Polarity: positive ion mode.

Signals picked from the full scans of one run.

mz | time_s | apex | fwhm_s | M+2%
239.966 | 137 | 5.3e3 | 15 | -
257.979 | 137 | 4.9e3 | 3 | -
467.243 | 137 | 4.7e3 | 3 | -
555.792 | 137 | 1.4e4 | 2 | -
279.092 | 137 | 7.5e3 | 11 | -
475.750 | 137 | 5.5e3 | 2 | -
383.562 | 137 | 4.4e3 | 2 | -
253.118 | 137 | 4.1e3 | 2 | -
385.432 | 137 | 8.2e3 | 2 | -
425.727 | 137 | 7.2e3 | 2 | -
385.681 | 137 | 6.8e3 | 2 | -
425.979 | 137 | 6.2e3 | 2 | -
370.867 | 137 | 6.2e3 | 2 | -
371.196 | 137 | 4.5e3 | 3 | -
387.296 | 137 | 4.3e3 | 2 | -
292.598 | 137 | 4.2e3 | 3 | -
340.684 | 138 | 2.3e4 | 3 | -
142.976 | 138 | 2.0e4 | 24 | -
446.258 | 138 | 1.1e4 | 3 | -
750.878 | 138 | 8.1e3 | 2 | -
513.572 | 138 | 7.9e3 | 2 | -
672.319 | 138 | 6.8e3 | 3 | -
359.656 | 138 | 6.1e3 | 4 | -
680.357 | 138 | 6.0e3 | 6 | -
560.771 | 138 | 6.0e3 | 2 | -
272.933 | 138 | 5.6e3 | 12 | -
355.637 | 138 | 5.2e3 | 3 | -
503.617 | 138 | 4.8e3 | 2 | -
265.686 | 138 | 4.5e3 | 2 | -
567.300 | 138 | 4.3e3 | 2 | -
365.745 | 138 | 1.3e4 | 2 | -
239.149 | 138 | 1.0e4 | 3 | -
136.062 | 138 | 8.6e3 | 3 | -
441.232 | 138 | 8.0e3 | 2 | -
392.707 | 138 | 7.1e3 | 3 | -
464.262 | 138 | 6.0e3 | 2 | -
244.501 | 138 | 4.6e3 | 1 | -
523.269 | 138 | 4.4e3 | 2 | -
446.262 | 138 | 1.0e4 | 8 | -
544.058 | 138 | 9.4e3 | 2 | -
392.956 | 138 | 5.9e3 | 2 | -
440.759 | 138 | 4.7e3 | 2 | -
390.541 | 138 | 4.3e3 | 2 | -
236.999 | 138 | 4.2e3 | 11 | -
533.616 | 138 | 4.2e3 | 2 | -
375.187 | 138 | 1.1e4 | 2 | -
439.224 | 138 | 1.1e4 | 2 | -
184.002 | 138 | 1.1e4 | 70 | -
543.807 | 138 | 9.6e3 | 2 | -
400.464 | 138 | 7.7e3 | 2 | -
400.718 | 138 | 7.5e3 | 3 | -
335.687 | 138 | 6.7e3 | 2 | -
446.744 | 138 | 6.0e3 | 2 | -
571.060 | 138 | 5.3e3 | 2 | -
724.737 | 138 | 5.2e3 | 2 | -
460.232 | 138 | 4.3e3 | 2 | -
353.218 | 138 | 4.1e3 | 3 | -
568.744 | 139 | 8.5e3 | 2 | -
447.245 | 139 | 8.5e3 | 2 | -
569.316 | 139 | 6.1e3 | 2 | -
335.936 | 139 | 5.7e3 | 2 | -
524.955 | 139 | 5.1e3 | 2 | -
591.350 | 139 | 4.6e3 | 2 | -
399.233 | 139 | 4.5e3 | 1 | -
561.565 | 139 | 4.3e3 | 2 | -
351.207 | 139 | 4.1e3 | 2 | -
551.560 | 139 | 1.7e4 | 2 | -
551.309 | 139 | 1.4e4 | 3 | -
551.809 | 139 | 1.3e4 | 2 | -
557.753 | 139 | 1.1e4 | 2 | -
734.742 | 139 | 9.0e3 | 2 | -
403.855 | 139 | 6.2e3 | 2 | -
482.242 | 139 | 5.7e3 | 2 | -
561.048 | 139 | 5.6e3 | 2 | -
552.065 | 139 | 5.4e3 | 2 | -
560.792 | 139 | 5.0e3 | 2 | -
569.067 | 139 | 4.8e3 | 2 | -
394.229 | 139 | 4.4e3 | 3 | -
334.139 | 139 | 8.0e3 | 2 | -
303.146 | 139 | 4.7e3 | 3 | -
358.163 | 139 | 4.5e3 | 2 | -
348.175 | 140 | 9.6e3 | 3 | -
116.069 | 140 | 7.7e3 | 3 | -
417.905 | 140 | 4.9e3 | 2 | -
303.651 | 140 | 4.6e3 | 2 | -
436.225 | 140 | 4.3e3 | 3 | -
243.184 | 140 | 2.3e4 | 2 | -
227.078 | 140 | 2.2e4 | 2 | -
354.208 | 140 | 6.2e3 | 2 | -
421.557 | 140 | 6.1e3 | 2 | -
372.998 | 140 | 5.2e3 | 3 | -
398.761 | 140 | 5.2e3 | 1 | -
251.136 | 140 | 5.0e3 | 2 | -
463.227 | 140 | 4.6e3 | 2 | -
178.133 | 140 | 2.3e4 | 2 | -
289.049 | 140 | 2.2e4 | 2 | -
235.671 | 140 | 2.0e4 | 2 | -
142.065 | 140 | 2.0e4 | 2 | -
470.332 | 140 | 1.9e4 | 2 | -
130.064 | 140 | 1.7e4 | 2 | -
244.165 | 140 | 1.7e4 | 3 | -
435.238 | 140 | 1.5e4 | 2 | -
622.323 | 140 | 9.4e3 | 3 | -
306.040 | 140 | 9.1e3 | 2 | -
160.075 | 140 | 8.3e3 | 2 | -
357.246 | 140 | 7.0e3 | 2 | -
418.226 | 140 | 6.8e3 | 2 | -
447.133 | 140 | 6.7e3 | 2 | -
458.433 | 140 | 6.3e3 | 2 | -
664.971 | 140 | 6.3e3 | 2 | -
498.066 | 140 | 6.2e3 | 2 | -
586.297 | 140 | 5.7e3 | 3 | -
442.990 | 140 | 5.4e3 | 2 | -
91.054 | 140 | 4.8e3 | 2 | -
341.011 | 140 | 4.7e3 | 2 | -
631.821 | 140 | 4.5e3 | 3 | -
308.703 | 140 | 4.4e3 | 3 | -
622.328 | 141 | 1.1e4 | 3 | -
622.075 | 141 | 8.4e3 | 2 | -
572.788 | 141 | 7.8e3 | 2 | -
199.187 | 141 | 6.9e3 | 7 | -
458.632 | 141 | 6.8e3 | 2 | -
573.040 | 141 | 6.0e3 | 2 | -
497.865 | 141 | 4.3e3 | 2 | -
389.204 | 141 | 5.9e3 | 2 | -
290.486 | 141 | 5.1e3 | 2 | -
875.456 | 141 | 5.0e3 | 2 | -
831.488 | 141 | 4.9e3 | 1 | -
853.471 | 141 | 4.2e3 | 2 | -
639.329 | 141 | 4.2e3 | 10 | -
414.907 | 141 | 1.1e4 | 2 | -
559.273 | 141 | 7.3e3 | 3 | -
680.719 | 141 | 6.0e3 | 2 | -
440.756 | 141 | 5.8e3 | 3 | -
515.350 | 141 | 4.9e3 | 2 | -
805.337 | 142 | 2.1e4 | 2 | 13
403.173 | 142 | 7.2e3 | 2 | -
487.771 | 142 | 6.9e3 | 2 | -
590.062 | 142 | 5.6e3 | 2 | -
547.634 | 142 | 5.2e3 | 2 | -
422.147 | 142 | 2.3e4 | 2 | -
456.479 | 142 | 7.5e3 | 3 | -
414.163 | 142 | 5.7e3 | 2 | -
441.120 | 142 | 5.0e3 | 2 | -
295.174 | 142 | 4.3e3 | 3 | -
543.316 | 142 | 7.9e3 | 2 | -
456.726 | 142 | 6.0e3 | 2 | -
373.705 | 142 | 5.3e3 | 2 | -
405.599 | 142 | 5.2e3 | 1 | -
378.639 | 142 | 4.9e3 | 2 | -
487.265 | 142 | 4.6e3 | 2 | -
370.669 | 142 | 4.1e3 | 2 | -
410.227 | 143 | 9.3e3 | 1 | -
367.655 | 143 | 5.7e3 | 2 | -
272.933 | 143 | 5.3e3 | 2 | -
297.172 | 143 | 4.9e3 | 3 | -
357.209 | 143 | 4.6e3 | 2 | -
453.236 | 143 | 4.5e3 | 2 | -
187.179 | 143 | 4.3e3 | 2 | -
558.277 | 143 | 1.2e4 | 2 | -
384.542 | 143 | 8.1e3 | 2 | -
379.629 | 143 | 7.7e3 | 2 | -
577.261 | 143 | 6.5e3 | 1 | -
682.040 | 143 | 1.4e4 | 2 | -
281.113 | 143 | 1.3e4 | 2 | -
379.634 | 143 | 7.4e3 | 3 | -
332.181 | 143 | 5.7e3 | 3 | -
476.263 | 143 | 4.7e3 | 3 | -
718.038 | 143 | 4.2e3 | 3 | -
358.208 | 143 | 2.4e4 | 2 | -
536.803 | 143 | 9.3e3 | 2 | -
475.768 | 143 | 5.0e3 | 2 | -
370.857 | 143 | 4.9e3 | 1 | -
528.770 | 144 | 6.2e3 | 2 | -
232.930 | 144 | 5.7e3 | 3 | -
481.280 | 144 | 5.6e3 | 2 | -
273.955 | 144 | 5.3e3 | 4 | -
225.563 | 144 | 4.8e3 | 2 | -
329.544 | 144 | 4.2e3 | 2 | -
690.277 | 144 | 4.1e3 | 2 | -
415.254 | 144 | 4.0e3 | 2 | -
448.248 | 144 | 1.9e4 | 2 | -
873.513 | 144 | 1.9e4 | 2 | -
456.236 | 144 | 1.6e4 | 2 | -
459.242 | 144 | 1.5e4 | 2 | -
310.202 | 144 | 1.3e4 | 2 | -
304.492 | 144 | 1.2e4 | 2 | -
464.795 | 144 | 8.0e3 | 2 | -
529.022 | 144 | 7.2e3 | 2 | -
895.489 | 144 | 4.4e3 | 2 | -
704.696 | 144 | 4.4e3 | 2 | -
518.917 | 144 | 4.2e3 | 3 | -
521.783 | 144 | 7.9e3 | 3 | -
341.856 | 144 | 6.3e3 | 2 | -
576.793 | 144 | 5.7e3 | 2 | -
347.860 | 144 | 4.9e3 | 2 | -
360.510 | 144 | 4.0e3 | 2 | -
448.749 | 145 | 2.4e4 | 2 | -
606.836 | 145 | 5.9e3 | 2 | -
590.302 | 145 | 5.3e3 | 2 | -
